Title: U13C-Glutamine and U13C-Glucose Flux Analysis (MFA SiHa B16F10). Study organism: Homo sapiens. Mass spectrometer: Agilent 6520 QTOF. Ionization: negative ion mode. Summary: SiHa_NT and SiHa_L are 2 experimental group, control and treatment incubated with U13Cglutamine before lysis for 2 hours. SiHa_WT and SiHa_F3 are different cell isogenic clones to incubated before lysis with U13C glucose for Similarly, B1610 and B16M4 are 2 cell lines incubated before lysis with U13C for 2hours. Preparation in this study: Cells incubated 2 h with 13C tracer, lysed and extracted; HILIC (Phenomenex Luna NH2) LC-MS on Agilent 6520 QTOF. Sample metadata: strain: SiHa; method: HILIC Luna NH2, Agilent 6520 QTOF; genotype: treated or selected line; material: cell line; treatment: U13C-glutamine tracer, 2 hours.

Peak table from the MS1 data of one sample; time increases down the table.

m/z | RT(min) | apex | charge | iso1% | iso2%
325.028 | 0.19 | 1.4e3 | - | - | -
325.032 | 0.24 | 1.4e3 | - | - | -
291.101 | 0.26 | 9.8e2 | - | - | -
435.085 | 0.33 | 1.8e3 | - | - | -
288.908 | 0.36 | 1.2e3 | - | - | -
318.148 | 0.46 | 1.0e3 | - | - | -
263.007 | 0.51 | 2.4e3 | 1 | 15 | -
261.059 | 0.51 | 1.0e3 | - | - | -
335.902 | 0.54 | 2.0e3 | - | - | -
291.096 | 0.56 | 1.0e3 | - | - | -
234.922 | 0.56 | 9.5e2 | - | - | -
93.035 | 0.58 | 9.4e2 | - | - | -
266.150 | 0.61 | 1.0e3 | - | - | -
465.157 | 0.63 | 1.5e3 | - | - | -
325.033 | 0.68 | 1.6e3 | - | - | -
176.983 | 0.68 | 1.4e3 | - | - | -
354.856 | 0.73 | 9.9e2 | - | - | -
358.881 | 0.76 | 9.8e2 | - | - | -
290.061 | 0.81 | 9.6e2 | - | - | -
332.269 | 0.93 | 1.3e3 | - | - | -
334.143 | 0.93 | 9.4e2 | - | - | -
275.106 | 0.98 | 1.8e3 | - | - | -
176.981 | 0.98 | 1.6e3 | - | - | -
354.852 | 1.03 | 1.1e3 | - | - | -
263.005 | 1.06 | 2.4e3 | - | - | -
272.103 | 1.09 | 1.2e3 | - | - | -
691.973 | 1.11 | 3.0e3 | - | - | -
237.091 | 1.11 | 2.4e3 | - | - | -
1176.237 | 1.11 | 1.9e3 | - | - | -
1033.981 | 1.11 | 1.4e3 | - | - | -
968.996 | 1.11 | 1.0e3 | - | - | -
138.018 | 1.18 | 1.1e3 | - | - | -
358.878 | 1.19 | 9.3e2 | - | - | -
386.817 | 1.21 | 9.5e2 | - | - | -
373.083 | 1.24 | 1.9e3 | - | - | -
329.092 | 1.24 | 1.6e3 | - | - | -
304.050 | 1.24 | 9.3e2 | - | - | -
253.015 | 1.26 | 1.7e3 | - | - | -
345.101 | 1.33 | 1.1e3 | - | - | -
249.030 | 1.36 | 2.2e3 | - | - | -
442.135 | 1.36 | 1.1e3 | - | - | -
358.880 | 1.38 | 1.1e3 | - | - | -
234.922 | 1.38 | 1.1e3 | - | - | -
409.246 | 1.39 | 9.8e2 | - | - | -
274.049 | 1.46 | 9.4e2 | - | - | -
270.879 | 1.49 | 1.1e3 | - | - | -
235.180 | 1.53 | 1.4e3 | - | - | -
388.816 | 1.58 | 9.5e2 | - | - | -
327.027 | 1.61 | 1.1e3 | - | - | -
284.267 | 1.61 | 1.0e3 | - | - | -
254.957 | 1.61 | 9.6e2 | - | - | -
352.859 | 1.64 | 1.1e3 | - | - | -
253.018 | 1.66 | 1.7e3 | - | - | -
352.855 | 1.68 | 1.1e3 | - | - | -
263.007 | 1.71 | 2.4e3 | - | - | -
176.982 | 1.71 | 1.8e3 | - | - | -
338.893 | 1.71 | 1.2e3 | - | - | -
329.092 | 1.71 | 9.8e2 | - | - | -
465.161 | 1.73 | 1.9e3 | - | - | -
234.921 | 1.73 | 1.2e3 | - | - | -
409.241 | 1.73 | 1.1e3 | - | - | -
209.068 | 1.73 | 1.1e3 | - | - | -
600.234 | 1.74 | 1.1e3 | - | - | -
286.101 | 1.74 | 1.0e3 | - | - | -
249.029 | 1.79 | 1.8e3 | - | - | -
442.135 | 1.79 | 1.4e3 | - | - | -
272.103 | 1.79 | 1.4e3 | - | - | -
261.056 | 1.81 | 1.3e3 | - | - | -
635.207 | 1.83 | 1.1e3 | 1 | 55 | -
388.813 | 1.83 | 9.8e2 | - | - | -
443.129 | 1.84 | 1.6e3 | - | - | -
327.030 | 1.84 | 9.4e2 | - | - | -
210.928 | 1.89 | 2.7e3 | - | - | -
249.036 | 1.91 | 2.8e3 | - | - | -
205.160 | 1.91 | 1.1e3 | - | - | -
254.959 | 1.94 | 1.3e3 | - | - | -
254.905 | 1.94 | 1.1e3 | - | - | -
306.071 | 1.94 | 1.1e3 | - | - | -
329.095 | 1.96 | 1.0e3 | - | - | -
274.054 | 1.98 | 2.3e3 | - | - | -
202.053 | 1.99 | 1.4e3 | - | - | -
388.137 | 1.99 | 1.4e3 | - | - | -
345.092 | 2.01 | 2.8e3 | 1 | 19 | 51
176.981 | 2.01 | 2.5e3 | - | - | -
326.027 | 2.01 | 2.1e3 | 2 | 33 | -
177.041 | 2.01 | 1.9e3 | - | - | -
290.065 | 2.01 | 1.3e3 | - | - | -
489.285 | 2.01 | 1.3e3 | - | - | -
461.282 | 2.01 | 1.0e3 | - | - | -
304.061 | 2.03 | 2.1e3 | - | - | -
318.147 | 2.03 | 1.6e3 | - | - | -
339.034 | 2.03 | 1.3e3 | - | - | -
137.936 | 2.03 | 1.3e3 | - | - | -
312.989 | 2.03 | 1.2e3 | - | - | -
448.262 | 2.03 | 1.2e3 | - | - | -
607.372 | 2.03 | 1.0e3 | - | - | -
310.902 | 2.04 | 1.9e3 | - | - | -
432.261 | 2.04 | 1.7e3 | - | - | -
291.102 | 2.04 | 1.6e3 | - | - | -
312.984 | 2.04 | 1.1e3 | - | - | -
317.099 | 2.04 | 9.7e2 | - | - | -
156.947 | 2.06 | 2.6e3 | - | - | -
331.107 | 2.06 | 1.8e3 | - | - | -
327.021 | 2.06 | 1.7e3 | - | - | -
389.123 | 2.06 | 1.5e3 | - | - | -
288.068 | 2.06 | 1.4e3 | - | - | -
250.074 | 2.06 | 1.0e3 | - | - | -
234.923 | 2.08 | 1.7e3 | - | - | -
447.268 | 2.08 | 1.5e3 | - | - | -
138.939 | 2.08 | 1.1e3 | - | - | -
277.119 | 2.08 | 1.1e3 | - | - | -
254.905 | 2.08 | 1.0e3 | - | - | -
232.064 | 2.08 | 9.9e2 | - | - | -
194.940 | 2.09 | 2.9e3 | - | - | -
253.021 | 2.09 | 2.7e3 | 1 | 23 | -
445.191 | 2.09 | 2.3e3 | - | - | -
233.924 | 2.09 | 2.3e3 | - | - | -
416.267 | 2.09 | 1.6e3 | - | - | -
288.910 | 2.09 | 1.6e3 | - | - | -
177.040 | 2.11 | 2.3e3 | - | - | -
334.143 | 2.11 | 1.7e3 | - | - | -
361.184 | 2.11 | 1.3e3 | - | - | -
449.285 | 2.11 | 1.2e3 | - | - | -
263.101 | 2.11 | 1.1e3 | - | - | -
176.982 | 2.13 | 2.8e3 | - | - | -
275.105 | 2.13 | 2.5e3 | - | - | -
174.059 | 2.13 | 2.0e3 | - | - | -
214.915 | 2.13 | 1.0e3 | - | - | -
457.284 | 2.13 | 9.6e2 | - | - | -
448.272 | 2.13 | 9.6e2 | - | - | -
494.293 | 2.13 | 9.4e2 | - | - | -
150.933 | 2.14 | 9.3e2 | - | - | -
258.918 | 2.16 | 1.4e3 | - | - | -
461.285 | 2.16 | 1.3e3 | - | - | -
134.973 | 2.16 | 1.3e3 | - | - | -
61.989 | 2.16 | 1.2e3 | - | - | -
173.077 | 2.16 | 1.1e3 | - | - | -
459.295 | 2.16 | 1.0e3 | - | - | -
352.859 | 2.16 | 9.6e2 | - | - | -
475.294 | 2.18 | 1.3e3 | - | - | -
446.190 | 2.18 | 1.2e3 | - | - | -
607.380 | 2.18 | 1.1e3 | - | - | -
254.960 | 2.19 | 1.6e3 | - | - | -
211.076 | 2.19 | 1.3e3 | - | - | -
695.312 | 2.23 | 1.0e3 | - | - | -
168.963 | 2.24 | 1.9e3 | - | - | -
582.357 | 2.24 | 1.7e3 | - | - | -
291.101 | 2.24 | 9.3e2 | - | - | -
447.275 | 2.26 | 1.8e3 | - | - | -
261.127 | 2.26 | 1.0e3 | - | - | -
235.112 | 2.26 | 9.4e2 | - | - | -
695.323 | 2.28 | 1.1e3 | - | - | -
304.065 | 2.28 | 9.8e2 | - | - | -
433.287 | 2.29 | 1.6e3 | - | - | -
329.150 | 2.29 | 1.3e3 | - | - | -
304.166 | 2.29 | 9.4e2 | - | - | -
474.225 | 2.31 | 2.3e3 | - | - | -
556.326 | 2.31 | 2.1e3 | - | - | -
413.197 | 2.31 | 1.3e3 | - | - | -
198.059 | 2.33 | 2.4e3 | - | - | -
219.174 | 2.33 | 2.3e3 | - | - | -
415.298 | 2.33 | 1.1e3 | - | - | -
461.285 | 2.34 | 1.3e3 | - | - | -
415.303 | 2.34 | 1.1e3 | - | - | -
416.273 | 2.36 | 1.6e3 | - | - | -
359.158 | 2.36 | 1.0e3 | - | - | -
363.023 | 2.38 | 1.2e3 | - | - | -
237.093 | 2.38 | 1.0e3 | - | - | -
318.096 | 2.39 | 1.8e3 | - | - | -
406.157 | 2.39 | 1.7e3 | - | - | -
206.163 | 2.39 | 1.5e3 | - | - | -
218.043 | 2.39 | 1.1e3 | - | - | -
416.268 | 2.39 | 1.0e3 | - | - | -
203.053 | 2.41 | 2.1e3 | - | - | -
415.308 | 2.41 | 1.2e3 | - | - | -
148.992 | 2.43 | 1.6e3 | - | - | -
386.817 | 2.43 | 1.1e3 | - | - | -
441.134 | 2.44 | 1.4e3 | - | - | -
289.083 | 2.46 | 3.2e3 | - | - | -
345.282 | 2.46 | 9.4e2 | - | - | -
150.934 | 2.48 | 1.7e3 | - | - | -
152.931 | 2.48 | 1.4e3 | - | - | -
352.081 | 2.48 | 1.2e3 | - | - | -
329.145 | 2.48 | 1.1e3 | - | - | -
373.134 | 2.48 | 9.8e2 | - | - | -
405.303 | 2.49 | 2.0e3 | - | - | -
601.242 | 2.49 | 1.1e3 | - | - | -
123.010 | 2.49 | 1.1e3 | - | - | -
1030.014 | 2.49 | 1.1e3 | - | - | -
793.309 | 2.53 | 1.4e3 | 1 | 62 | 41
702.593 | 2.53 | 1.1e3 | 1 | 59 | -
219.045 | 2.54 | 2.9e3 | - | - | -
389.305 | 2.54 | 2.3e3 | 1 | 32 | -
318.101 | 2.54 | 1.8e3 | - | - | -
165.040 | 2.56 | 3.0e3 | - | - | -
329.286 | 2.56 | 1.3e3 | - | - | -
163.061 | 2.56 | 1.2e3 | - | - | -
479.176 | 2.56 | 1.0e3 | - | - | -
401.325 | 2.56 | 9.8e2 | - | - | -
352.855 | 2.56 | 9.4e2 | - | - | -
223.030 | 2.58 | 2.8e3 | - | - | -
313.079 | 2.58 | 2.5e3 | - | - | -
165.073 | 2.58 | 1.8e3 | - | - | -
477.355 | 2.58 | 1.6e3 | - | - | -
341.126 | 2.58 | 1.6e3 | - | - | -
642.574 | 2.58 | 1.3e3 | 1 | 40 | -
388.815 | 2.58 | 1.2e3 | - | - | -
727.994 | 2.58 | 1.1e3 | - | - | -
701.591 | 2.59 | 1.7e3 | - | - | -
641.571 | 2.59 | 1.6e3 | - | - | -
212.078 | 2.59 | 1.4e3 | - | - | -
183.078 | 2.59 | 1.3e3 | - | - | -
438.175 | 2.59 | 1.1e3 | - | - | -
302.101 | 2.59 | 1.0e3 | - | - | -
393.284 | 2.59 | 9.4e2 | - | - | -
233.154 | 2.61 | 2.8e3 | 1 | 25 | -
235.181 | 2.61 | 2.2e3 | - | - | -
551.343 | 2.61 | 1.0e3 | - | - | -
118.980 | 2.61 | 1.0e3 | - | - | -
401.132 | 2.63 | 1.6e3 | - | - | -
281.248 | 2.63 | 1.3e3 | - | - | -
153.013 | 2.63 | 9.5e2 | - | - | -
465.163 | 2.64 | 2.4e3 | 1 | 37 | -
940.000 | 2.64 | 9.9e2 | - | - | -
465.155 | 2.66 | 2.4e3 | - | - | -
93.035 | 2.66 | 1.9e3 | - | - | -
407.154 | 2.66 | 1.2e3 | - | - | -
121.040 | 2.66 | 9.9e2 | - | - | -
353.133 | 2.66 | 9.4e2 | - | - | -
600.325 | 2.66 | 9.3e2 | - | - | -
552.337 | 2.68 | 2.5e3 | 1 | 38 | -
143.107 | 2.68 | 1.2e3 | - | - | -
564.352 | 2.68 | 1.2e3 | - | - | -
626.347 | 2.68 | 1.0e3 | 1 | 52 | -
538.347 | 2.69 | 1.7e3 | - | - | -
492.342 | 2.69 | 1.6e3 | 1 | 51 | 72
564.345 | 2.69 | 1.5e3 | - | - | -
435.251 | 2.69 | 1.4e3 | 1 | 45 | -
183.076 | 2.69 | 1.3e3 | - | - | -
596.385 | 2.69 | 1.1e3 | - | - | -
437.266 | 2.71 | 1.5e3 | 1 | 35 | -
165.077 | 2.71 | 1.4e3 | - | - | -
578.350 | 2.71 | 1.1e3 | - | - | -
194.080 | 2.71 | 1.1e3 | - | - | -
604.352 | 2.71 | 1.0e3 | - | - | -
415.139 | 2.71 | 9.6e2 | - | - | -
530.301 | 2.71 | 9.5e2 | - | - | -
508.340 | 2.73 | 2.6e3 | - | - | -
289.060 | 2.73 | 2.6e3 | - | - | -
592.361 | 2.73 | 1.4e3 | - | - | -
134.047 | 2.73 | 1.4e3 | - | - | -
208.070 | 2.73 | 1.4e3 | - | - | -
994.936 | 2.73 | 1.0e3 | - | - | -
997.015 | 2.74 | 3.0e3 | - | - | -
594.377 | 2.74 | 2.8e3 | 1 | 38 | 36
480.311 | 2.74 | 2.5e3 | - | - | -
409.236 | 2.74 | 2.0e3 | 1 | 26 | -
218.042 | 2.74 | 1.4e3 | - | - | -
506.327 | 2.74 | 1.4e3 | 1 | 50 | -
691.975 | 2.74 | 1.0e3 | - | - | -
568.363 | 2.76 | 3.1e3 | 1 | 51 | -
473.097 | 2.76 | 1.3e3 | - | - | -
164.037 | 2.76 | 1.1e3 | - | - | -
540.339 | 2.78 | 2.6e3 | - | - | -
559.185 | 2.78 | 1.2e3 | - | - | -
372.141 | 2.79 | 2.7e3 | - | - | -
471.080 | 2.81 | 1.3e3 | - | - | -
318.096 | 2.81 | 1.1e3 | - | - | -
388.819 | 2.81 | 1.0e3 | - | - | -
374.140 | 2.83 | 2.1e3 | - | - | -
221.012 | 2.83 | 9.3e2 | - | - | -
247.057 | 2.84 | 1.1e3 | - | - | -
148.991 | 2.88 | 2.3e3 | - | - | -
375.135 | 2.88 | 1.3e3 | - | - | -
255.087 | 2.89 | 1.1e3 | - | - | -
218.039 | 2.91 | 1.5e3 | - | - | -
143.103 | 2.91 | 1.1e3 | - | - | -
400.127 | 2.91 | 1.1e3 | - | - | -
472.094 | 2.91 | 1.0e3 | - | - | -
558.179 | 2.93 | 1.3e3 | - | - | -
153.017 | 2.93 | 1.0e3 | - | - | -
363.018 | 2.94 | 1.6e3 | - | - | -
277.073 | 2.94 | 1.4e3 | - | - | -
150.932 | 2.94 | 1.2e3 | - | - | -
360.009 | 2.94 | 1.2e3 | - | - | -
337.096 | 2.96 | 1.0e3 | - | - | -
218.037 | 2.98 | 1.9e3 | - | - | -
173.957 | 2.98 | 1.2e3 | - | - | -
282.034 | 2.99 | 3.1e3 | - | - | -
473.280 | 2.99 | 2.7e3 | - | - | -
433.137 | 2.99 | 2.2e3 | 1 | 32 | -
424.226 | 2.99 | 1.7e3 | - | - | -
208.072 | 2.99 | 1.5e3 | - | - | -
362.015 | 2.99 | 1.2e3 | - | - | -
308.103 | 2.99 | 1.0e3 | - | - | -
402.134 | 2.99 | 9.9e2 | - | - | -
375.130 | 2.99 | 9.3e2 | - | - | -
243.069 | 3.03 | 1.3e3 | - | - | -
395.245 | 3.04 | 1.7e3 | - | - | -
247.060 | 3.04 | 1.4e3 | - | - | -
425.254 | 3.04 | 1.4e3 | - | - | -
338.114 | 3.04 | 1.2e3 | - | - | -
279.087 | 3.04 | 1.1e3 | - | - | -
275.106 | 3.04 | 1.0e3 | - | - | -
841.508 | 3.04 | 9.4e2 | - | - | -
337.205 | 3.06 | 2.3e3 | 1 | 23 | -
298.989 | 3.06 | 1.9e3 | - | - | -
249.077 | 3.06 | 1.5e3 | - | - | -
588.437 | 3.06 | 1.4e3 | 1 | 51 | -
473.094 | 3.06 | 1.2e3 | - | - | -
321.209 | 3.08 | 1.5e3 | - | - | -
351.219 | 3.08 | 1.4e3 | - | - | -
465.163 | 3.08 | 1.3e3 | - | - | -
659.511 | 3.08 | 1.2e3 | - | - | -
381.231 | 3.09 | 2.0e3 | - | - | -
746.549 | 3.09 | 1.4e3 | - | - | -
791.492 | 3.09 | 1.0e3 | 1 | 66 | -
279.083 | 3.09 | 9.4e2 | - | - | -
307.194 | 3.11 | 2.3e3 | - | - | -
614.452 | 3.11 | 2.0e3 | - | - | -
243.065 | 3.11 | 1.7e3 | - | - | -
719.530 | 3.11 | 1.3e3 | 1 | 48 | -
817.501 | 3.11 | 1.2e3 | 1 | 51 | -
323.190 | 3.11 | 1.2e3 | - | - | -
843.517 | 3.11 | 1.0e3 | - | - | -
526.292 | 3.13 | 2.2e3 | 1 | 41 | 25
772.563 | 3.13 | 9.4e2 | - | - | -
256.233 | 3.13 | 9.3e2 | - | - | -
745.546 | 3.14 | 2.9e3 | - | - | -
359.120 | 3.14 | 2.4e3 | - | - | -
118.981 | 3.14 | 1.7e3 | - | - | -
397.227 | 3.14 | 1.5e3 | - | - | -
685.527 | 3.14 | 1.2e3 | - | - | -
469.285 | 3.14 | 1.2e3 | - | - | -
279.038 | 3.14 | 1.1e3 | - | - | -
256.096 | 3.14 | 1.1e3 | - | - | -
524.279 | 3.16 | 2.8e3 | 1 | 41 | -
277.076 | 3.16 | 1.9e3 | - | - | -
353.200 | 3.16 | 1.8e3 | - | - | -
250.145 | 3.16 | 1.7e3 | - | - | -
762.552 | 3.16 | 1.3e3 | - | - | -
662.842 | 3.16 | 1.3e3 | - | - | -
358.957 | 3.16 | 1.0e3 | - | - | -
771.561 | 3.18 | 2.0e3 | 1 | 57 | -
431.104 | 3.18 | 1.3e3 | - | - | -
793.500 | 3.18 | 1.0e3 | 1 | 56 | -
400.128 | 3.18 | 1.0e3 | - | - | -
279.163 | 3.19 | 2.7e3 | - | - | -
464.313 | 3.19 | 2.7e3 | - | - | -
467.304 | 3.19 | 2.2e3 | - | - | -
341.124 | 3.19 | 1.5e3 | - | - | -
249.078 | 3.19 | 1.5e3 | - | - | -
462.299 | 3.21 | 2.1e3 | - | - | -
341.120 | 3.21 | 1.5e3 | - | - | -
404.150 | 3.21 | 1.4e3 | - | - | -
349.206 | 3.21 | 1.3e3 | - | - | -
463.309 | 3.21 | 1.3e3 | - | - | -
502.292 | 3.21 | 1.2e3 | - | - | -
845.532 | 3.21 | 1.2e3 | - | - | -
171.137 | 3.21 | 1.1e3 | - | - | -
821.531 | 3.23 | 2.5e3 | 1 | 50 | 26
660.843 | 3.23 | 1.8e3 | 1 | 32 | -
247.061 | 3.23 | 1.6e3 | - | - | -
318.101 | 3.23 | 1.2e3 | - | - | -
334.141 | 3.23 | 1.1e3 | - | - | -
177.045 | 3.23 | 1.1e3 | - | - | -
353.129 | 3.23 | 1.0e3 | - | - | -
498.262 | 3.24 | 1.9e3 | - | - | -
263.100 | 3.24 | 1.4e3 | - | - | -
340.202 | 3.26 | 1.2e3 | - | - | -
317.120 | 3.26 | 1.2e3 | - | - | -
265.018 | 3.26 | 1.1e3 | - | - | -
337.200 | 3.26 | 9.6e2 | - | - | -
309.100 | 3.28 | 3.0e3 | - | - | -
280.980 | 3.28 | 1.9e3 | - | - | -
400.124 | 3.28 | 1.5e3 | - | - | -
437.279 | 3.28 | 1.1e3 | - | - | -
362.011 | 3.28 | 9.6e2 | - | - | -
452.277 | 3.29 | 2.0e3 | - | - | -
431.110 | 3.29 | 1.2e3 | - | - | -
401.123 | 3.31 | 2.4e3 | 1 | 36 | -
481.306 | 3.31 | 1.8e3 | - | - | -
734.541 | 3.31 | 1.7e3 | - | - | -
307.084 | 3.31 | 1.4e3 | - | - | -
237.114 | 3.31 | 1.4e3 | - | - | -
263.094 | 3.31 | 1.1e3 | - | - | -
413.130 | 3.33 | 1.4e3 | - | - | -
302.101 | 3.33 | 1.2e3 | - | - | -
251.132 | 3.33 | 1.1e3 | - | - | -
401.128 | 3.34 | 2.2e3 | - | - | -
463.094 | 3.34 | 2.2e3 | 1 | 28 | -
208.070 | 3.34 | 1.7e3 | - | - | -
388.250 | 3.34 | 1.7e3 | - | - | -
836.545 | 3.34 | 1.4e3 | - | - | -
281.105 | 3.34 | 1.4e3 | - | - | -
275.106 | 3.34 | 1.0e3 | - | - | -
353.135 | 3.34 | 1.0e3 | - | - | -
749.552 | 3.36 | 1.1e3 | - | - | -
177.038 | 3.36 | 1.0e3 | - | - | -
398.121 | 3.38 | 1.6e3 | - | - | -
